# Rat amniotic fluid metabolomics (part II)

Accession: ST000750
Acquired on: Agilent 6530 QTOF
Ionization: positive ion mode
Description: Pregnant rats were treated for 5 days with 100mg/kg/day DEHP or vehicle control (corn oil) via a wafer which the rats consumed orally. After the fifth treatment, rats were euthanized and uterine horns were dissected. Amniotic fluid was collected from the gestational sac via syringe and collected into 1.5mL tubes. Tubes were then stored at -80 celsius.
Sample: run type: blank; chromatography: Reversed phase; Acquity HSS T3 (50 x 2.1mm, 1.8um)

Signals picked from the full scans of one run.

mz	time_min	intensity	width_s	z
188.995	26.08	4.2e3	20	-
782.789	26.08	4.2e3	20	1
823.891	26.09	1.5e4	4	-
824.876	26.09	9.3e3	8	-
846.878	26.09	8.1e3	8	1
770.819	26.09	6.2e3	6	-
844.862	26.09	5.5e3	6	1
99.970	26.10	2.3e4	30	-
794.606	26.10	8.0e3	5	-
847.645	26.10	6.3e3	6	-
169.985	26.10	5.7e3	27	-
772.619	26.10	4.7e3	7	-
145.955	26.11	2.3e4	30	-
824.644	26.11	1.0e4	6	-
770.605	26.11	6.3e3	5	-
188.918	26.11	4.7e3	26	-
883.629	26.11	4.7e3	5	-
428.391	26.12	7.2e3	7	2
808.817	26.12	5.9e3	10	-
818.864	26.12	4.1e3	7	1
429.395	26.12	4.0e3	7	2
883.879	26.12	3.8e3	8	-
99.965	26.13	2.3e4	20	-
101.961	26.13	8.9e3	20	-
810.852	26.14	6.2e3	10	-
825.882	26.14	5.0e3	5	-
186.007	26.14	4.7e3	20	-
691.713	26.15	2.0e4	9	1
665.693	26.15	7.8e3	5	1
809.868	26.15	7.8e3	5	-
922.278	26.15	6.7e3	19	-
98.957	26.17	5.2e3	20	-
214.942	26.17	5.0e3	20	-
139.991	26.17	3.7e3	20	-
141.000	26.17	1.9e4	20	-
903.997	26.18	3.9e3	11	-
671.750	26.20	4.6e3	9	1
159.992	26.20	4.3e3	20	-
135.930	26.20	4.0e3	20	-
155.011	26.21	5.3e3	20	-
